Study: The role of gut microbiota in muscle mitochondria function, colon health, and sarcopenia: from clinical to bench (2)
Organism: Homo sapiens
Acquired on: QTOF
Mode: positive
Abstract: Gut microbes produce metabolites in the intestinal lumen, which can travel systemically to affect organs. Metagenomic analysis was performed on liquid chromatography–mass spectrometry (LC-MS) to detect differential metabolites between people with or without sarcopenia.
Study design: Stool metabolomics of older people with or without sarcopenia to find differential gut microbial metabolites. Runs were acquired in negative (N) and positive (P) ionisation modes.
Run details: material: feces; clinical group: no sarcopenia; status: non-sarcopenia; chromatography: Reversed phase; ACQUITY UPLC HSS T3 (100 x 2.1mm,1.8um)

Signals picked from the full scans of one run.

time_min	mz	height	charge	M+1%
2.94	383.290	1.0e3	-	-
2.95	330.264	3.8e3	1	15
2.95	162.055	2.8e3	-	-
2.95	208.060	1.8e3	-	-
2.95	230.042	1.0e3	-	-
2.99	153.091	1.2e3	-	-
2.99	290.139	9.6e2	-	-
2.99	245.186	1.2e3	-	-
3.00	142.976	1.4e3	-	-
3.02	269.148	1.5e3	-	-
3.04	110.065	1.7e4	1	6
3.04	185.097	3.8e3	-	-
3.04	113.097	2.9e3	-	-
3.04	82.071	2.9e3	-	-
3.04	223.044	1.6e3	-	-
3.04	95.086	1.0e3	-	-
3.06	267.120	1.7e3	1	18
3.06	209.117	1.1e3	-	-
3.08	388.254	1.8e4	1	13
3.08	393.210	1.0e4	1	13
3.08	371.227	1.7e3	-	-
3.08	409.183	1.3e3	-	-
3.08	227.127	1.0e3	-	-
3.09	127.007	2.6e3	-	-
3.09	320.242	3.8e3	1	14
3.12	332.243	4.3e3	-	-
3.13	318.228	4.9e4	1	11
3.13	225.111	1.4e3	-	-
3.13	99.044	1.1e3	-	-
3.13	387.285	1.1e3	-	-
3.13	207.100	1.0e3	-	-
3.19	334.259	4.4e4	1	12
3.19	342.170	1.4e4	1	16
3.19	302.233	2.7e3	1	16
3.19	277.105	1.7e3	-	-
3.23	332.244	1.8e5	1	12
3.24	432.280	1.3e4	1	14
3.24	437.235	5.8e3	1	13
3.24	453.208	9.8e2	-	-
3.25	291.084	1.0e3	-	-
3.26	167.106	1.5e3	-	-
3.28	193.122	5.0e3	-	-
3.28	251.125	4.0e3	-	-
3.28	211.133	3.0e3	-	-
3.28	133.102	1.7e3	-	-
3.28	258.207	1.4e3	-	-
3.29	343.130	1.3e3	-	-
3.32	235.182	9.5e5	1	13
3.32	86.097	4.5e4	1	4
3.32	257.163	4.6e3	1	14
3.37	442.270	2.0e3	1	25
3.37	393.151	1.5e3	-	-
3.38	332.243	3.9e3	-	-
3.39	476.306	1.1e4	1	16
3.39	481.261	3.6e3	1	18
3.43	360.238	4.7e3	1	19
3.44	493.280	1.4e3	-	-
3.46	162.055	2.3e3	-	-
3.48	376.270	1.9e4	1	13
3.48	331.140	1.2e4	1	14
3.49	561.193	1.1e3	-	-
3.51	520.332	7.4e3	1	17
3.51	525.287	2.8e3	1	21
3.53	383.110	2.4e3	-	-
3.53	146.060	1.3e3	-	-
3.53	267.120	1.2e3	-	-
3.54	374.254	9.0e4	1	12
3.55	209.117	3.4e3	1	15
3.57	249.110	5.6e3	1	13
3.57	227.128	5.2e3	1	13
3.58	531.183	2.6e3	1	22
3.58	167.106	1.6e3	-	-
3.62	268.191	4.2e4	1	10
3.63	564.358	5.5e3	1	19
3.63	569.313	1.9e3	1	26
3.66	87.044	1.0e3	-	-
3.67	225.111	1.2e3	-	-
3.67	323.159	9.4e2	-	-
3.68	281.136	9.4e2	-	-
3.71	223.132	1.2e3	-	-
3.72	180.978	1.7e3	-	-
3.72	342.227	1.6e3	-	-
3.73	608.384	4.3e3	1	26
3.73	613.339	1.6e3	1	24
3.78	390.285	2.6e3	1	24
3.78	197.117	1.0e3	-	-
3.80	239.127	1.2e3	-	-
3.83	652.409	2.7e3	1	29
3.83	237.110	1.0e3	-	-
3.83	657.364	9.7e2	-	-
3.86	388.270	1.5e4	1	16
3.88	183.101	1.3e3	-	-
3.89	256.964	1.8e3	-	-
3.91	271.079	1.6e3	-	-
3.92	696.435	1.8e3	1	33
3.93	548.185	1.2e5	1	19
3.93	1095.359	2.2e4	1	44
3.93	570.165	1.4e4	1	19
3.93	586.139	1.9e3	1	26
3.93	357.145	2.1e3	-	-
